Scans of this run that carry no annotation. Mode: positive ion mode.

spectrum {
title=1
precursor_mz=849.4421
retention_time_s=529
ProductMz,rel. int.
155.072,9
226.951,13
240.866,11
318.190,9
349.234,18
364.153,9
371.048,13
434.300,9
523.247,9
538.748,9
561.235,9
643.852,9
702.858,9
711.102,9
811.445,14
825.349,9
847.513,12
849.437,100
}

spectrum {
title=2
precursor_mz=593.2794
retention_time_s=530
ProductMz,rel. int.
165.080,6
167.037,6
179.978,7
252.879,7
292.196,7
434.253,8
447.221,8
460.228,7
461.235,14
491.253,7
502.243,6
533.081,7
533.258,35
534.261,15
568.315,7
575.265,8
585.828,7
593.276,100
}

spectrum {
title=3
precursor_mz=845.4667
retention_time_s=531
ProductMz,rel. int.
126.039,27
158.962,43
226.956,100
235.197,28
264.968,27
282.988,29
305.169,27
307.158,48
307.196,33
349.230,37
372.921,37
404.910,30
413.170,30
477.836,28
501.183,29
521.181,45
525.288,29
843.424,71
}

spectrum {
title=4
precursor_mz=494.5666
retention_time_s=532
ProductMz,rel. int.
82.026,8
170.991,9
183.856,8
217.094,9
220.934,15
226.953,18
239.142,12
270.969,10
283.270,8
288.929,21
294.944,7
311.189,8
419.330,8
467.323,9
475.316,8
478.180,10
489.179,8
494.565,100
}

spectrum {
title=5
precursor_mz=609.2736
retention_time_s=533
ProductMz,rel. int.
435.223,5
450.239,6
462.239,4
463.216,5
464.217,5
477.232,7
478.234,10
522.261,4
533.252,15
534.255,10
535.269,16
536.239,6
536.273,10
550.257,38
551.261,24
552.260,4
607.291,71
609.272,100
}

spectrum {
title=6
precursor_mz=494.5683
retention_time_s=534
ProductMz,rel. int.
140.055,8
148.974,10
152.056,8
164.919,11
177.114,10
217.126,7
292.196,8
322.161,8
372.184,8
374.168,9
395.162,8
415.163,8
475.733,8
491.293,8
492.297,13
492.419,8
492.547,14
494.565,100
}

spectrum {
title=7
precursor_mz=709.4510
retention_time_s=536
ProductMz,rel. int.
115.076,7
135.001,6
163.158,8
164.110,7
182.053,7
261.175,8
285.149,8
293.173,7
439.062,7
497.307,10
559.190,8
564.715,8
625.327,7
665.417,7
705.432,7
707.359,8
707.510,8
709.449,100
}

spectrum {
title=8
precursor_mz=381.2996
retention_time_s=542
ProductMz,rel. int.
106.951,8
107.964,6
109.102,7
133.090,8
137.057,8
148.123,7
242.912,8
243.958,10
245.817,6
258.285,9
295.207,6
313.218,7
329.739,7
336.893,8
379.200,6
379.351,8
379.394,8
381.298,100
}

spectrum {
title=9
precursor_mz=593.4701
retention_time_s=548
ProductMz,rel. int.
122.093,9
136.152,13
159.120,9
164.108,28
165.113,9
217.164,9
277.226,8
414.371,12
415.252,10
415.368,13
457.867,9
474.314,9
525.290,12
590.291,9
590.465,19
590.707,9
591.403,12
593.466,100
}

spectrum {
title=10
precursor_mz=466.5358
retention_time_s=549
ProductMz,rel. int.
86.031,8
87.963,7
197.978,6
239.158,8
240.258,7
242.287,8
265.967,6
269.030,9
300.974,8
327.920,8
459.265,8
463.281,7
463.343,8
463.776,14
463.815,9
464.276,7
464.385,8
466.536,100
}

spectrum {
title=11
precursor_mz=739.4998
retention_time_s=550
ProductMz,rel. int.
174.188,8
211.032,8
211.206,8
325.241,9
331.168,9
420.280,9
459.240,8
468.533,8
469.276,8
511.234,8
511.287,34
512.294,12
563.458,9
624.372,9
736.501,41
737.162,9
737.495,32
739.500,100
}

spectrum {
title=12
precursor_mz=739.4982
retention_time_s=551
ProductMz,rel. int.
110.103,5
158.963,4
226.953,8
239.826,4
273.133,4
282.166,5
313.280,6
329.244,4
412.273,5
469.278,11
511.283,17
564.461,5
655.805,4
729.756,5
736.494,24
736.813,7
737.492,20
739.492,100
}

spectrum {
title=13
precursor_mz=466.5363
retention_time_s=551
ProductMz,rel. int.
193.077,7
197.981,6
228.859,7
242.277,5
262.863,7
324.161,6
346.844,5
347.085,6
363.933,6
429.094,8
443.695,8
449.402,7
452.208,6
463.274,5
464.266,9
464.322,4
464.393,7
466.535,100
}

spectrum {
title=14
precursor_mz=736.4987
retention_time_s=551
ProductMz,rel. int.
239.127,41
265.150,38
272.942,38
277.097,43
311.257,38
320.125,41
327.171,42
430.919,38
455.269,38
511.281,80
512.298,55
559.441,66
568.667,41
645.393,39
696.299,46
699.974,40
734.430,48
736.497,100
}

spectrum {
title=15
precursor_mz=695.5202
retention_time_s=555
ProductMz,rel. int.
137.139,7
281.207,7
285.243,9
342.108,7
352.904,9
385.225,9
424.901,10
463.275,7
468.809,8
486.182,7
497.317,12
612.961,8
671.272,7
692.346,7
692.478,24
692.810,7
693.483,19
695.516,100
}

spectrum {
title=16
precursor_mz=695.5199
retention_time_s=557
ProductMz,rel. int.
117.089,5
226.955,5
264.139,6
374.098,5
385.234,10
438.285,12
483.301,6
507.748,5
509.184,5
599.490,6
611.430,5
646.141,5
674.090,5
692.466,16
693.114,7
693.399,6
693.478,12
695.517,100
}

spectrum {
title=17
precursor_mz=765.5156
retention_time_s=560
ProductMz,rel. int.
140.060,2
165.093,2
300.190,2
311.260,2
495.293,8
496.296,3
498.891,2
511.288,13
511.340,2
512.287,4
513.293,2
730.473,2
744.468,2
761.472,2
762.502,2
763.422,2
763.489,7
765.510,100
}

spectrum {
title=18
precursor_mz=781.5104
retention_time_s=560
ProductMz,rel. int.
301.086,7
309.212,8
315.102,8
371.161,7
373.110,7
413.215,17
429.168,6
487.382,8
495.297,23
496.297,9
567.314,36
568.313,8
609.358,8
610.354,6
623.374,9
707.434,15
708.432,8
781.503,100
}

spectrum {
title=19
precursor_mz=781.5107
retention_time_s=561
ProductMz,rel. int.
158.965,10
301.087,9
315.105,12
413.218,15
495.290,18
496.293,12
567.309,36
568.314,15
609.353,8
623.379,8
624.397,9
693.428,8
707.437,45
708.440,27
721.445,10
763.489,11
779.491,8
781.504,100
}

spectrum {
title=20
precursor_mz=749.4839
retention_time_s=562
ProductMz,rel. int.
158.962,2
223.171,2
226.950,2
233.172,2
251.246,2
263.162,6
325.278,4
481.247,2
509.307,14
510.312,5
511.312,2
547.426,2
549.424,2
685.448,2
709.371,3
710.380,3
711.383,4
749.480,100
}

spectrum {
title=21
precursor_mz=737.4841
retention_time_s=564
ProductMz,rel. int.
185.041,2
243.083,1
251.200,2
257.170,1
291.189,4
311.264,2
325.233,3
326.240,1
469.273,7
470.280,2
471.291,1
509.272,11
510.275,4
575.428,1
723.504,1
735.285,2
735.492,1
737.480,100
}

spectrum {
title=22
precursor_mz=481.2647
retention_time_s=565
ProductMz,rel. int.
140.053,17
188.110,13
191.185,14
224.115,14
226.948,20
298.833,12
311.211,13
315.141,14
415.277,12
448.272,12
456.310,13
470.357,16
472.656,15
478.161,12
478.268,12
479.224,14
479.718,17
481.265,100
}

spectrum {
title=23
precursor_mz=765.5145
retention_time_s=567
ProductMz,rel. int.
159.063,2
226.952,3
265.970,3
291.200,3
293.205,3
309.238,3
314.982,3
446.895,2
495.293,13
496.305,6
509.283,3
511.289,6
512.293,3
566.888,2
717.890,2
760.822,3
763.496,65
765.512,100
}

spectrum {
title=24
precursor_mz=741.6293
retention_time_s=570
ProductMz,rel. int.
121.102,10
137.133,7
153.129,7
205.198,8
251.201,19
252.209,7
311.258,56
312.258,10
325.237,55
382.309,48
383.310,12
385.239,11
561.450,100
562.457,51
563.454,14
579.467,13
737.477,12
738.480,9
}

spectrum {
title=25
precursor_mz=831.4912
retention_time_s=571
ProductMz,rel. int.
149.115,9
208.015,9
291.190,9
311.340,9
353.262,11
495.292,13
497.299,10
509.277,14
510.256,12
739.087,10
763.494,100
764.500,42
765.505,21
785.481,15
805.204,10
807.555,10
813.478,13
831.486,15
}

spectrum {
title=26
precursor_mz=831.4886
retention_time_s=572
ProductMz,rel. int.
157.124,6
325.061,5
353.262,6
392.752,5
495.288,11
509.267,10
510.276,8
535.282,5
602.482,6
763.497,100
764.499,62
765.506,14
766.504,14
785.476,9
786.477,6
786.530,9
813.472,10
814.473,8
}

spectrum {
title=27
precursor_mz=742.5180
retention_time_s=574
ProductMz,rel. int.
109.100,4
135.117,4
149.131,6
223.206,6
233.191,4
251.201,20
311.258,35
312.260,14
325.238,33
326.242,14
327.245,4
413.258,5
561.451,100
562.454,47
563.463,10
579.462,15
738.494,7
739.477,4
}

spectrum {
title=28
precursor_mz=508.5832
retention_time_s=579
ProductMz,rel. int.
158.958,7
185.886,6
226.957,8
256.295,6
257.305,8
328.180,8
338.265,6
371.155,7
410.167,8
422.176,6
441.318,8
442.305,8
479.248,7
494.592,8
502.101,6
506.385,10
506.427,7
508.585,100
}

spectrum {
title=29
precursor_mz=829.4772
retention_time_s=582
ProductMz,rel. int.
90.979,8
232.071,9
291.194,48
293.194,12
353.269,11
365.228,20
430.915,10
475.308,10
510.295,9
564.361,9
571.271,9
763.497,34
764.497,29
785.482,10
808.405,9
825.551,9
827.545,11
829.472,100
}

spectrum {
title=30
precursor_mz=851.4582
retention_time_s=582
ProductMz,rel. int.
158.965,13
221.133,9
226.953,24
230.996,8
270.721,9
271.947,9
308.090,8
315.191,8
365.223,9
522.602,12
618.325,9
646.902,10
755.437,9
813.483,13
814.490,13
829.452,8
847.817,11
851.456,100
}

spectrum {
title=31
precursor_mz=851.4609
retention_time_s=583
ProductMz,rel. int.
133.086,4
207.124,4
226.952,9
232.010,4
256.956,4
430.923,5
442.867,5
447.914,4
469.373,4
483.329,4
508.592,4
549.141,4
781.500,5
813.494,6
814.473,9
830.537,4
849.695,4
851.456,100
}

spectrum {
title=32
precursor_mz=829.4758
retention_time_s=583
ProductMz,rel. int.
158.962,10
226.949,20
270.170,10
273.181,15
291.194,100
292.194,39
329.165,10
353.260,19
365.233,33
366.237,11
402.743,10
419.236,16
692.826,10
763.306,11
763.503,15
765.499,12
813.474,10
829.472,88
}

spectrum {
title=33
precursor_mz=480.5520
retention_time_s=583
ProductMz,rel. int.
70.919,6
183.007,6
242.284,8
273.949,6
307.186,7
337.156,6
362.328,6
373.952,6
391.184,6
419.685,7
441.296,7
476.219,7
477.252,4
478.395,8
478.520,6
478.764,6
480.549,100
}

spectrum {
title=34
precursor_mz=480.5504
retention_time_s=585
ProductMz,rel. int.
158.965,7
162.061,8
165.090,7
175.009,6
242.286,6
254.248,6
286.811,5
361.790,6
374.683,9
375.238,5
398.063,7
413.263,6
445.806,6
478.284,6
480.551,100
}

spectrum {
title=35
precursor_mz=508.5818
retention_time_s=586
ProductMz,rel. int.
166.092,9
171.064,8
180.068,8
212.155,9
226.952,9
243.123,10
270.325,8
303.032,9
353.376,8
369.191,8
379.247,9
403.258,8
438.158,8
459.931,8
467.332,8
505.186,9
506.554,13
508.580,100
}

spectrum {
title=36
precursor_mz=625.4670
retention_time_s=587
ProductMz,rel. int.
140.054,9
163.089,10
186.087,9
220.932,9
309.160,8
316.177,8
338.217,9
344.265,8
441.259,9
551.260,13
552.256,9
577.294,9
579.266,8
589.234,9
623.310,9
623.380,25
623.805,9
625.466,100
}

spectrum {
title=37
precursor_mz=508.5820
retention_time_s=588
ProductMz,rel. int.
184.892,9
200.958,10
228.964,10
247.127,8
254.103,8
284.300,8
284.330,9
306.893,12
322.319,9
375.223,9
422.225,8
423.797,9
465.170,9
465.248,9
471.195,11
491.829,10
505.345,11
508.579,100
}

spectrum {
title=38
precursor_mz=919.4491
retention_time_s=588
ProductMz,rel. int.
129.982,15
133.985,15
226.960,34
309.167,14
491.798,16
520.311,14
578.371,15
583.253,21
599.555,14
630.384,14
677.974,21
786.860,14
836.422,14
851.456,100
852.455,20
853.444,25
916.722,21
919.451,57
}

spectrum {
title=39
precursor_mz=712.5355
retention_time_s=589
ProductMz,rel. int.
140.051,8
226.955,20
253.111,10
285.149,7
294.193,11
310.361,8
330.795,8
417.295,8
439.788,9
534.369,8
535.478,8
550.479,15
552.359,8
594.303,7
641.423,7
645.456,8
708.955,8
712.534,100
}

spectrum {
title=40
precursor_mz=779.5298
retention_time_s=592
ProductMz,rel. int.
189.088,11
226.952,14
243.095,9
273.169,10
294.941,10
327.289,9
373.221,9
407.112,11
497.327,10
509.303,28
511.290,12
575.956,10
603.523,12
712.520,11
714.545,12
738.530,10
760.279,12
779.533,100
}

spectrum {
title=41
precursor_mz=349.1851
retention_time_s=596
ProductMz,rel. int.
199.015,5
221.009,5
259.961,5
262.882,4
281.912,4
282.162,5
289.237,5
295.146,6
302.353,4
318.166,6
346.803,5
347.125,5
347.173,3
347.253,9
347.296,4
347.663,6
349.184,100
}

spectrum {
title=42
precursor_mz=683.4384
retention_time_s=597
ProductMz,rel. int.
100.076,8
140.051,8
226.951,9
229.154,8
265.960,9
345.917,8
359.892,12
414.390,15
446.285,10
473.290,11
505.325,8
577.863,8
613.370,8
630.813,8
638.731,9
648.749,9
681.413,11
683.435,100
}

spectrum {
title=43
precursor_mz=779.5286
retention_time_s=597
ProductMz,rel. int.
158.965,6
238.905,8
265.967,6
270.976,6
309.244,5
314.336,6
430.303,6
509.311,16
510.308,8
511.285,21
511.346,6
551.358,6
578.475,6
585.384,6
775.863,8
776.531,6
777.514,34
779.522,100
}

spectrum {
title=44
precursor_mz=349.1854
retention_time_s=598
ProductMz,rel. int.
126.831,7
184.893,6
201.937,6
280.313,6
298.929,6
345.185,5
347.163,10
347.217,6
347.310,6
349.183,100
}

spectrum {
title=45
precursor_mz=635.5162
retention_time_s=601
ProductMz,rel. int.
147.045,11
158.962,17
206.165,15
226.952,16
261.117,11
294.941,12
345.218,11
352.216,12
362.925,28
414.372,14
430.916,14
460.311,12
490.968,11
614.194,14
632.384,21
632.481,16
633.466,17
635.514,100
}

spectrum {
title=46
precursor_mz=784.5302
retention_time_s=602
ProductMz,rel. int.
185.044,36
226.952,26
362.931,34
387.141,22
393.297,46
414.209,26
490.392,26
497.303,61
569.326,99
570.338,31
611.392,24
625.402,46
667.433,27
765.494,23
780.532,37
781.527,43
782.541,50
784.522,100
}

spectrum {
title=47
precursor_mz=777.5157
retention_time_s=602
ProductMz,rel. int.
97.029,4
159.070,3
226.948,4
289.192,3
291.199,3
308.953,3
315.890,3
325.276,5
417.221,3
469.925,3
508.311,3
509.309,33
510.313,3
612.399,3
738.464,4
774.850,4
775.869,3
777.510,100
}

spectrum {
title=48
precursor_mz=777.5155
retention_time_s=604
ProductMz,rel. int.
121.094,4
161.135,4
221.980,4
291.195,9
313.272,8
325.269,5
389.182,4
406.738,4
413.255,4
426.167,4
509.285,14
509.304,19
510.314,11
605.503,4
773.483,6
774.881,4
775.880,6
777.510,100
}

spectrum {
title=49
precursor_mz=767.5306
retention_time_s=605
ProductMz,rel. int.
158.963,5
226.954,3
293.206,4
294.938,3
356.916,2
362.928,2
430.917,3
467.293,2
497.306,12
498.309,3
498.905,3
499.316,4
511.289,10
512.288,4
566.887,6
765.506,17
765.846,4
767.528,100
}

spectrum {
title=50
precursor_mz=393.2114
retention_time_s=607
ProductMz,rel. int.
136.078,6
149.024,20
150.033,6
152.142,7
158.967,5
205.880,9
210.956,6
226.945,7
264.240,6
283.203,7
295.196,6
327.229,6
331.802,8
358.245,8
374.064,6
383.238,5
391.196,6
393.210,100
}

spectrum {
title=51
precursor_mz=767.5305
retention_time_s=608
ProductMz,rel. int.
121.103,9
158.965,10
186.125,7
226.950,19
285.233,10
325.276,11
430.915,8
450.664,8
497.298,14
498.322,9
511.287,8
575.475,15
745.485,7
763.861,8
764.406,7
765.512,100
765.826,8
767.525,72
}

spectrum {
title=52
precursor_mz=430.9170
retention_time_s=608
ProductMz,rel. int.
90.977,10
96.902,8
158.962,13
173.137,10
226.952,100
228.965,11
311.292,9
318.869,10
327.124,8
362.929,13
374.252,9
387.730,10
388.736,10
393.407,8
415.276,9
428.288,8
429.172,12
429.321,19
}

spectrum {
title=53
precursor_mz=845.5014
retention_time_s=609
ProductMz,rel. int.
147.119,11
210.035,11
226.954,30
309.191,11
314.177,12
441.303,15
509.258,13
509.308,18
576.247,11
626.950,11
777.510,100
778.514,60
779.513,32
799.500,19
841.430,15
842.863,11
843.244,11
843.505,15
}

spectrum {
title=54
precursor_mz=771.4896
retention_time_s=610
ProductMz,rel. int.
158.963,18
226.951,57
227.947,12
247.090,12
294.945,15
325.238,34
325.274,14
362.923,15
430.907,21
461.367,16
469.272,15
509.309,16
575.470,29
669.430,17
767.539,13
768.529,15
769.532,21
771.484,100
}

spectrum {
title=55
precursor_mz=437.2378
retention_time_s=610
ProductMz,rel. int.
165.014,7
184.892,6
206.897,6
231.065,7
233.121,8
252.848,6
252.879,8
253.874,6
331.172,8
370.083,6
406.021,7
434.251,6
434.283,7
435.352,6
437.238,100
}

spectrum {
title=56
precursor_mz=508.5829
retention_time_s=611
ProductMz,rel. int.
135.084,9
155.066,8
180.106,6
188.104,7
221.118,7
226.954,13
246.999,9
256.299,9
257.308,8
327.201,7
417.214,7
437.234,8
452.797,7
461.221,9
490.475,7
505.417,8
506.574,10
508.582,100
}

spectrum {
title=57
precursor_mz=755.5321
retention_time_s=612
ProductMz,rel. int.
181.124,10
233.188,19
251.205,18
266.185,9
325.238,31
325.272,41
326.245,12
326.274,10
462.680,8
567.294,11
575.468,100
576.469,48
577.475,11
593.476,19
594.476,8
710.380,10
711.379,8
753.503,26
}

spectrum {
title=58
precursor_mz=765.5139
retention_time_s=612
ProductMz,rel. int.
226.953,16
362.917,7
427.285,43
428.276,19
430.917,10
467.568,9
498.902,12
511.288,20
524.828,7
566.889,12
740.960,7
752.457,8
761.495,9
762.506,38
762.756,7
763.459,9
763.513,20
765.514,100
}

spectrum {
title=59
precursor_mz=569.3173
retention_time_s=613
ProductMz,rel. int.
127.172,12
140.068,11
158.963,11
218.086,9
226.949,21
227.192,9
230.790,8
231.089,8
279.275,9
298.166,9
306.903,12
313.275,9
313.299,9
360.334,8
417.059,10
466.347,11
506.305,8
569.310,100
}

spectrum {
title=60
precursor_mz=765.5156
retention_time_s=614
ProductMz,rel. int.
221.008,2
226.949,3
251.206,2
291.197,3
313.272,2
314.279,2
424.900,2
427.281,3
428.277,2
430.912,3
497.304,8
498.311,2
509.272,9
510.275,4
511.280,2
762.512,2
763.519,2
765.510,100
}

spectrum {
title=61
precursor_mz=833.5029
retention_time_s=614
ProductMz,rel. int.
187.092,11
210.012,10
226.952,31
291.195,13
427.278,12
446.888,12
497.311,22
498.325,17
537.299,16
566.893,13
762.525,11
765.512,100
766.507,45
767.518,20
768.525,11
829.469,10
830.463,12
831.614,13
}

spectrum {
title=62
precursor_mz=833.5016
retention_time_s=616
ProductMz,rel. int.
184.977,9
226.951,20
291.188,12
294.935,8
347.217,8
427.286,16
430.917,8
509.262,12
518.562,8
539.314,8
751.112,8
763.633,8
765.510,100
766.508,55
767.516,20
787.489,22
829.880,8
830.481,9
}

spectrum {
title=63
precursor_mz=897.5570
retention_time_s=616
ProductMz,rel. int.
283.269,10
284.946,9
430.917,9
448.911,10
494.567,22
495.564,10
510.265,15
551.249,14
630.321,12
651.919,9
671.358,23
699.840,9
735.482,13
765.505,74
766.513,22
767.530,9
851.985,11
897.553,100
}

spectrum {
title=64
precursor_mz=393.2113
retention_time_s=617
ProductMz,rel. int.
149.025,5
158.965,5
307.163,20
324.931,5
325.171,6
390.251,6
390.322,6
391.193,6
393.209,100
}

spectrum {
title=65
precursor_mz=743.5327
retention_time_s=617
ProductMz,rel. int.
109.103,15
123.120,9
133.102,8
165.100,11
191.176,14
223.206,20
233.199,10
251.202,30
313.272,58
314.278,22
325.234,45
430.286,9
469.927,10
563.466,100
564.466,81
581.471,22
589.406,9
741.470,11
}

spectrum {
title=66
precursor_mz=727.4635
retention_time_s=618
ProductMz,rel. int.
146.114,9
181.068,10
226.961,10
242.930,9
265.964,8
301.193,9
303.187,9
347.214,9
388.841,8
451.839,9
456.845,18
489.945,10
526.831,9
540.379,11
613.897,8
660.798,9
676.929,9
727.461,100
}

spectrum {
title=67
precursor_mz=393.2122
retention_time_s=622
ProductMz,rel. int.
124.083,5
149.027,7
158.967,11
177.090,6
189.047,6
323.127,6
326.070,6
331.184,6
390.177,7
391.110,5
391.188,7
391.223,8
391.275,6
393.210,100
}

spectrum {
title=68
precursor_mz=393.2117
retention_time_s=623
ProductMz,rel. int.
259.089,6
317.836,7
390.354,7
391.157,5
391.198,6
393.210,100
}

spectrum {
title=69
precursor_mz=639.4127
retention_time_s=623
ProductMz,rel. int.
105.066,12
150.092,11
178.055,8
189.085,15
191.188,7
226.950,8
252.883,8
274.143,9
337.954,7
381.989,9
419.277,8
562.348,8
590.326,8
635.518,16
636.513,13
637.412,8
637.505,15
639.404,100
}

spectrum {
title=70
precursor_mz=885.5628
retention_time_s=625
ProductMz,rel. int.
84.056,9
226.949,22
269.183,10
270.982,8
294.931,8
322.858,8
336.930,8
362.934,13
462.375,8
469.285,8
496.301,8
657.343,18
697.759,9
780.591,8
882.610,11
882.930,8
883.565,10
885.555,100
}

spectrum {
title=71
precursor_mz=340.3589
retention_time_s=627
ProductMz,rel. int.
203.195,5
285.169,6
302.086,6
327.196,6
338.235,5
338.341,9
340.357,100
}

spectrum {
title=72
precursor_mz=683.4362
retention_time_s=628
ProductMz,rel. int.
158.965,21
184.889,10
187.927,9
219.175,9
242.921,9
265.973,11
301.184,10
313.137,9
395.245,10
438.278,12
522.373,11
613.345,12
616.435,9
619.423,9
630.059,10
649.434,10
680.824,9
683.435,100
}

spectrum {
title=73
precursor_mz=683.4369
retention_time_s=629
ProductMz,rel. int.
215.142,6
226.955,11
300.025,8
315.077,7
388.853,6
404.918,8
441.292,6
505.978,6
527.338,7
546.364,7
551.694,7
613.344,10
647.913,6
663.459,9
672.004,7
679.505,7
681.487,8
683.434,100
}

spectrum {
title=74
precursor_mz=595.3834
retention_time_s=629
ProductMz,rel. int.
155.069,12
174.107,12
184.885,18
321.857,10
388.855,14
414.781,11
457.846,15
460.913,10
515.247,13
525.297,27
526.291,10
529.351,11
546.750,10
557.501,13
592.382,10
593.167,11
593.301,14
595.383,100
}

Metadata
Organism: Cyanobacteria
Instrument: maXis
Study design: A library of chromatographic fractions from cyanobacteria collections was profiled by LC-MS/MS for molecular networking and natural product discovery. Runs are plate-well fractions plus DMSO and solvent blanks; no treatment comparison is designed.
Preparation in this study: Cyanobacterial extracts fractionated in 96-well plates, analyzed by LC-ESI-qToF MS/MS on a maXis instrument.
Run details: method: LC-ESI-qToF MS/MS, maXis
Study: Cyanobacteria
Accession: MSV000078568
